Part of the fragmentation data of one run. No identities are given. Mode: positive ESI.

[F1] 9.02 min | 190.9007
strong (>30%): 149.9262 165.1106 175.1059

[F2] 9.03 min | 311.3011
strong (>30%): 311.3051
medium (5-30%): 85.0998 90.9772 96.9197 117.9733 158.9610 174.9876 175.9515 212.1257 226.9463 228.9070 251.2314 254.1706 256.1523 268.2987 286.8555 292.2753 309.2828

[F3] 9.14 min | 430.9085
strong (>30%): 85.0962 140.0407 158.9620 161.0208 167.1017 226.9502 269.8611 297.2453 360.8460 371.1684 382.8615 387.1878 389.3582 390.3631 415.2472 429.1938 429.2720 429.3187

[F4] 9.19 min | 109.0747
strong (>30%): 93.0427 109.0756
medium (5-30%): 80.9390

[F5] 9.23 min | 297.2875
strong (>30%): 297.2888
medium (5-30%): 82.9421 87.0978 90.9736 91.9795 107.9657 121.0445 167.1764 171.1066 188.0222 193.9929 198.1044 227.9487 239.1258 255.1196 279.2193 282.1310 295.2744

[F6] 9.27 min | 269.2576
strong (>30%): 269.2547
medium (5-30%): 97.1001 97.1216 104.9950 123.1139 142.0668 153.1596 160.1114 183.0448 184.8920 186.1160 191.9877 209.2201 212.1318 226.1383 226.2410 231.1266 243.1858

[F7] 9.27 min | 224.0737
strong (>30%): 99.9716 161.9703 163.1116 184.9894 224.0721
medium (5-30%): 140.9906 152.0396 166.0575 178.9923

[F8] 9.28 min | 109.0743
strong (>30%): 80.9372 109.0753

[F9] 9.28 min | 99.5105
strong (>30%): 80.9390 97.0060

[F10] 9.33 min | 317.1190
strong (>30%): 317.1171
medium (5-30%): 80.9444 89.0759 90.9774 107.9625 114.0845 132.9866 138.9091 146.0688 148.9349 165.0088 179.9740 184.8813 220.1846 247.1300 251.9067 256.1242 315.2207

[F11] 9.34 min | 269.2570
strong (>30%): 153.0096 187.1183 226.1514 230.1514 269.2566
medium (5-30%): 132.9866 135.0029 139.0756 155.0923 156.9474 172.0964 186.1080 226.0976 226.2650 227.1841 240.1478 252.1435 266.8456

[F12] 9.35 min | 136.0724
strong (>30%): 95.0597 121.9629 136.0703
weak (<5%): 105.0093 116.8597 125.8936

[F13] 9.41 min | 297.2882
strong (>30%): 297.2873
medium (5-30%): 89.0572 130.9562 137.1271 153.0859 162.9112 175.1116 179.0324 183.0477 184.8859 196.0059 203.1227 211.2006 227.9520 251.1564 258.1329 283.1708 295.3158

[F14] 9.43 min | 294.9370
strong (>30%): 158.9611 226.9501
medium (5-30%): 90.9737 133.0807 151.1145 154.1061 160.9681 165.1188 165.9245 167.1432 172.0845 198.2279 222.1214 235.1826 236.1105 254.0065 254.2759 278.1681

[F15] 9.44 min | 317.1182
strong (>30%): 80.9445 182.0163 184.8895 273.1441 317.1166
medium (5-30%): 82.9440 90.9718 130.0568 148.9350 213.0104 219.1681 226.2472 240.1418 247.1927 259.1817 261.1507 290.1793 315.1327

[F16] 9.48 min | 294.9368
strong (>30%): 90.9749 145.1213 153.0417 158.9628 174.0557 196.0951 207.1349 226.9478 247.2522 253.1360 254.2824 293.2253
medium (5-30%): 95.0816 149.1293 182.1853 227.9521 255.1423 280.2645

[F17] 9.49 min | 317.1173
strong (>30%): 124.0889 138.8999 148.9327 182.8891 191.0250 204.1243 205.1112 214.1174 232.9744 234.8962 315.1964 317.1178
medium (5-30%): 82.9441 137.0782 181.0600 190.8932 191.0580 276.1524

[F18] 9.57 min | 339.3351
strong (>30%): 82.9477 337.1285 339.3322
medium (5-30%): 80.9481 100.0712 111.1163 142.9334 146.9112 147.0896 185.1791 195.0748 196.0980 222.0534 261.1092 279.2437 286.2138 320.2073 321.3005

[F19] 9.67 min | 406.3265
strong (>30%): 360.3180 406.3281
medium (5-30%): 90.9738 128.9574 135.0021 184.8844 202.9871 205.0289 218.9096 270.9743 280.7876 322.0674 331.3024 360.3603 361.3385 362.3483 378.3519 389.3988

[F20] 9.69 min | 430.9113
strong (>30%): 226.9477
medium (5-30%): 90.9743 124.1156 184.8845 227.9473 257.1983 294.9441 306.1002 364.9872 368.3564 372.1514 383.2910 384.3348 387.3294 402.3536 429.3190 429.3620 429.3916

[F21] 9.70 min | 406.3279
strong (>30%): 406.3275
medium (5-30%): 125.1299 150.0901 188.9973 200.8613 201.8585 222.1751 249.1633 250.1734 253.2502 274.8757 294.3093 303.9994 360.3204 362.2613 363.3276 364.3645 374.2946

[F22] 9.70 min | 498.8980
strong (>30%): 226.9503
medium (5-30%): 90.9776 150.1022 158.9610 246.1409 250.1119 276.1595 295.0909 298.9662 315.0945 362.9259 371.1547 371.1656 413.8158 430.3068 455.3648 481.1258 496.2975

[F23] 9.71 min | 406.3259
strong (>30%): 89.0574 149.1392 288.8504 360.3235 406.3250
medium (5-30%): 129.1020 142.9003 161.1173 208.8891 221.1717 226.9450 234.0016 270.9247 270.9697 296.2841 319.1199 360.4057 363.3022

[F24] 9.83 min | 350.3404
strong (>30%): 350.3408
medium (5-30%): 111.1123 114.0891 156.1767 216.9192
weak (<5%): 96.0902 121.0976 129.0997 142.1551 147.1164 151.1418 196.1680 205.1971 221.1482 226.9554 301.0534 307.2948 322.0213

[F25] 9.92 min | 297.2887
strong (>30%): 297.2871
medium (5-30%): 101.0704 139.1418 155.0509 159.9651 161.0207 184.8821 186.0572 198.1390 220.0970 227.9528 253.0767 279.2079 280.2653 294.3439 295.2754 295.7167 295.7441

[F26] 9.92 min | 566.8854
strong (>30%): 158.9651 226.9510 362.9212 430.9148
medium (5-30%): 117.0903 124.0862 126.1553 216.0220 216.9171 226.9873 227.9498 228.9655 278.9289 294.9436 469.3680 496.3647 525.2502 564.5056

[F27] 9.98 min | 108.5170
strong (>30%): 95.8838 97.9487 98.0126
medium (5-30%): 90.9456 101.0404 102.8834

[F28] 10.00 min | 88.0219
strong (>30%): 76.9316 82.9715 86.0070

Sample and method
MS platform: maXis
Run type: blank
Method: C18 reversed-phase, positive mode, maXis
Study: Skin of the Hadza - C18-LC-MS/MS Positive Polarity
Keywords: food, honey, plants, environment
